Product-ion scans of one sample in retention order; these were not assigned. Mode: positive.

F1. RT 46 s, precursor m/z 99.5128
# STRONG (10-100%)
77.999,87.004,88.004,90.010,96.010
# WEAK (0-10%)
78.113,78.996,79.017,82.990,90.949,96.027,96.935,96.970,97.010

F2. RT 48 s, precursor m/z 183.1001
# STRONG (10-100%)
89.957,95.081,97.965,103.043,107.083,109.069,110.940,112.956,113.974,114.031,115.966,118.952,121.076,131.981,137.098,141.957,143.078,155.102,159.970,165.011,165.093,166.050,166.097,177.976,179.987,183.102
# WEAK (0-10%)
137.021,142.964,148.074,153.050,155.074,160.973,162.108,164.109,164.978,178.977

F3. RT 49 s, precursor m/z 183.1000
# STRONG (10-100%)
81.068,84.961,89.001,93.062,97.970,109.072,111.122,113.963,119.095,123.077,123.097,125.061,126.866,132.052,138.091,141.100,142.971,143.998,153.011,153.063,154.144,155.066,155.108,159.965,161.943,161.989,165.046,165.089,166.121,167.107,177.993,183.100
# WEAK (0-10%)
90.943,99.951,114.143,141.958

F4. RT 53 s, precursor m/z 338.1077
# STRONG (10-100%)
116.073,129.831,163.114,165.085,166.062,167.065,173.054,181.082,182.854,184.925,189.084,192.070,206.081,207.086,209.074,227.053,251.070,254.084,261.881,280.139,316.972,326.909,336.175,338.109
# WEAK (0-10%)
182.019,185.108,207.052,214.944,229.739,260.159,268.061,322.074

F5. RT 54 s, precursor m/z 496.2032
# STRONG (10-100%)
116.043,125.065,133.057,137.058,151.084,160.052,167.077,170.062,185.081,221.084,231.064,285.133,297.126,317.125,337.104,338.106,339.108,347.138,403.162,412.060
# WEAK (0-10%)
150.072,153.047,186.086,204.065,210.095,227.087,228.085,275.016,281.049,281.102,294.098,294.159,299.117,310.115,357.062,365.119

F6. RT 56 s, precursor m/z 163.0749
# STRONG (10-100%)
84.013,85.062,86.098,93.066,97.031,104.048,105.033,110.971,139.050,140.039,145.006,145.087,146.073,147.067,150.008,151.040,153.956,158.999,163.074

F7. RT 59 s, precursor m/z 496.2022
# STRONG (10-100%)
164.042,170.059,183.094,185.080,186.080,194.056,195.057,209.085,210.046,223.090,234.108,237.117,242.102,259.115,260.894,267.157,281.106,283.125,283.172,292.161,297.249,307.157,317.115,323.285,327.103,334.072,337.032,337.103,338.107,347.129,378.118,381.092,406.835,419.067,441.205,461.276

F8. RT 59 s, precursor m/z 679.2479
# STRONG (10-100%)
163.069,167.068,196.007,205.093,223.025,243.105,254.946,259.230,271.081,290.041,291.098,315.166,315.950,322.139,327.150,333.160,336.693,337.105,337.156,338.106,360.334,365.137,366.134,367.131,367.146,369.016,397.075,407.080,446.961,464.149,480.087,482.945,501.174,507.558,522.200,532.182

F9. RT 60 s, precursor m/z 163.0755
# STRONG (10-100%)
91.118,99.082,100.034,100.082,104.018,105.033,121.847,134.049,137.981,141.066,143.993,146.023,148.110,163.075

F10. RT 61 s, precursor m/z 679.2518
# STRONG (10-100%)
163.079,167.071,188.071,261.141,297.030,321.080,329.033,337.106,338.112,339.142,339.229,340.057,360.949,365.137,365.190,365.201,366.073,366.143,367.137,368.145,368.428,384.121,414.173,417.055,449.031,467.960,501.147,501.196,542.199,543.055,553.052,591.196,595.195,622.164,637.349,641.028

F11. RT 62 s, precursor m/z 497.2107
# STRONG (10-100%)
110.039,153.055,155.137,185.080,203.109,209.076,306.140,337.107,338.105,347.130
# WEAK (0-10%)
83.048,115.037,127.116,133.075,138.018,151.038,164.075,183.150,186.084,191.074,194.061,209.108,220.080,225.107,227.086,229.068,259.079,281.092,282.109,293.239,296.146,299.109,301.110,318.946,368.988,393.139

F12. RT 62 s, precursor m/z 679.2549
# STRONG (10-100%)
105.036,159.095,163.068,167.091,187.039,205.092,207.095,217.033,249.070,278.190,291.051,306.171,309.842,310.136,332.156,337.105,338.107,343.173,365.136,366.136,366.165,366.233,372.974,401.021,405.072,427.044,448.918,457.079,462.001,467.190,467.272,493.186,501.160,516.297,521.123,644.122

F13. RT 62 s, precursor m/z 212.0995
# STRONG (10-100%)
105.034,149.060
# WEAK (0-10%)
79.054,84.961,93.066,101.031,106.036,107.047,109.102,110.041,111.080,119.087,123.046,125.057,125.989,147.084,149.097,150.028,150.065,150.967,151.041,151.074,152.065,165.055,166.055,167.075,167.117,169.122,175.148,177.055,178.053,188.966,193.090,194.100,195.133,198.086

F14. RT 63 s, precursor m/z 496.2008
# STRONG (10-100%)
167.075,185.082,337.103,338.103,347.128
# WEAK (0-10%)
97.029,130.081,132.850,133.048,133.102,136.101,141.166,142.065,150.079,155.031,183.075,186.078,197.081,205.095,227.092,247.060,254.024,282.106,299.114,308.165,311.033,317.141,318.118,318.148,336.861,337.167,350.891,351.032,355.190,421.117,459.126

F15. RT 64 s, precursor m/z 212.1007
# STRONG (10-100%)
105.033,125.062,149.060,150.064,195.064,195.098,195.121
# WEAK (0-10%)
81.067,94.040,95.889,100.079,106.036,110.043,124.044,129.094,135.041,136.935,143.993,147.125,149.102,151.040,152.041,153.097,156.958,156.983,164.983,165.067,167.045,167.069,177.062,177.097,181.039,181.095,193.079,193.129,201.061

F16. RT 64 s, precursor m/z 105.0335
# STRONG (10-100%)
86.959,95.055,105.033

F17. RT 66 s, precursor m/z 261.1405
# STRONG (10-100%)
86.094,122.077,125.054,130.043,132.102,134.964,140.998,144.076,163.081,170.111,171.093,175.010,181.087,183.131,199.103,203.050,207.175,215.028,216.989,217.047,221.072,223.057,225.096,225.146,233.075,235.085,240.018,241.066,243.139,243.198,245.065,245.124,245.173,246.133,253.064,253.106

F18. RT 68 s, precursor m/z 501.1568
# STRONG (10-100%)
131.956,137.062,138.058,149.060,161.059,178.093,181.087,183.102,184.072,193.044,239.098,243.108,250.985,258.013,268.159,269.124,270.028,282.080,285.119,291.105,291.129,299.127,304.987,308.130,325.021,325.068,332.164,337.114,338.109,339.117,359.169,364.152,369.142,387.828,483.151,501.154

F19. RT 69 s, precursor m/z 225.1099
# STRONG (10-100%)
83.045,83.880,93.070,101.057,113.056,114.090,117.091,123.096,133.061,133.098,137.097,141.963,143.938,149.099,151.048,152.041,164.078,170.065,176.048,181.047,183.107,191.024,191.112,194.075,197.053,197.103,203.073,205.080,207.061,207.104,207.137,208.063,209.082,211.088,213.972

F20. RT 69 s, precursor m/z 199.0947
# STRONG (10-100%)
98.058,118.080,121.102,123.118,137.093,141.045,141.092,154.085,155.019,155.071,163.036,163.079,169.019,175.008,176.964,179.078,180.072,181.088,182.119,183.106,199.095
# WEAK (0-10%)
95.081,104.989,153.099

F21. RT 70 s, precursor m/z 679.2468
# STRONG (10-100%)
164.080,228.058,249.058,259.099,261.836,274.943,282.099,314.930,316.014,328.954,337.102,345.176,351.058,361.183,363.101,365.138,366.141,426.137,467.023,471.144,477.213,483.307,487.538,489.146,491.039,505.080,505.143,509.136,511.071,523.655,550.060,567.001,567.586,567.990,584.026,631.091

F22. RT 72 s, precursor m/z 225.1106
# STRONG (10-100%)
91.053,101.025,105.032,109.065,109.101,113.963,119.087,121.032,127.078,127.107,133.091,137.065,155.111,160.077,161.135,167.078,169.138,171.080,177.009,178.058,178.088,180.064,181.138,183.193,184.965,184.984,189.123,191.116,201.978,207.141,209.111,209.162,225.108
# WEAK (0-10%)
92.995,123.074,166.999

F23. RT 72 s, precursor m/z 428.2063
# STRONG (10-100%)
89.909,114.091,144.145,149.063,163.071,183.099,189.027,199.115,201.044,213.010,218.130,223.164,225.114,227.080,228.100,233.075,255.181,268.071,269.088,269.133,269.228,271.121,281.015,281.099,301.056,302.703,317.004,320.133,336.956,343.984,390.188
# WEAK (0-10%)
118.933,188.071,234.084,235.180

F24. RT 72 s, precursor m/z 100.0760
# STRONG (10-100%)
83.085,100.076

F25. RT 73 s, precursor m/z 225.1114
# STRONG (10-100%)
106.074,107.089,114.094,119.080,121.095,127.072,136.010,137.070,155.066,161.127,167.066,168.080,169.084,170.057,173.135,177.052,179.145,181.077,183.131,183.150,188.139,203.056,207.130,207.150,209.149,209.189,210.113
# WEAK (0-10%)
199.786

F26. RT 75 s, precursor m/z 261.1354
# STRONG (10-100%)
100.088,111.118,117.052,127.110,132.101,139.067,143.104,144.083,144.114,145.087,145.109,154.100,169.089,177.091,183.096,187.094,187.151,189.141,190.119,199.078,207.132,208.135,209.098,209.183,217.074,219.055,219.936,225.155,227.173,236.068,242.086,243.198,243.229,244.147,245.094,245.130

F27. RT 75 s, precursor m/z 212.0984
# STRONG (10-100%)
105.034,149.061,150.062
# WEAK (0-10%)
83.083,95.084,104.985,106.036,111.113,114.090,123.083,125.058,125.092,133.107,136.038,141.003,141.057,144.002,151.060,151.087,153.082,156.120,161.105,165.090,167.102,168.082,169.099,169.130,177.131,183.153,188.025,193.041,193.124,195.097,195.131,196.102,212.101

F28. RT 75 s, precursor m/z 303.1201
# STRONG (10-100%)
94.044,101.021,101.069,109.098,111.082,113.059,116.067,122.150,137.060,138.062,167.068,168.051,181.114,190.089,200.891,209.059,213.083,215.063,223.137,241.080,244.868,249.130,267.154,267.190,268.159,272.110,273.117,274.113,274.904,276.075,276.102,301.114
# WEAK (0-10%)
115.075,210.061,269.120,270.175

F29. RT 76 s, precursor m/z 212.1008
# STRONG (10-100%)
105.034,149.060,150.060,167.074,195.061
# WEAK (0-10%)
96.054,99.056,101.059,101.107,106.042,107.050,107.866,110.031,116.964,125.063,125.985,134.104,144.007,148.912,151.038,151.069,153.067,165.090,172.983,175.139,177.089,179.110,185.082,190.001,195.126,199.059,206.169

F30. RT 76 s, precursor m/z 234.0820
# STRONG (10-100%)
75.067,113.058,121.030,123.048,123.083,129.135,133.086,136.066,139.074,139.109,143.107,145.018,160.991,163.135,175.026,180.112,181.126,199.101,202.062,215.125,217.141,231.043
# WEAK (0-10%)
119.041

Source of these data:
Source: Homo sapiens
Instrument: maXis
Preparation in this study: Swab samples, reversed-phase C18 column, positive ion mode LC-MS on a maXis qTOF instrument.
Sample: material: skin swab, head; method: C18 column, positive mode, maXis
Dataset: Surferbiome Morocco
MassIVE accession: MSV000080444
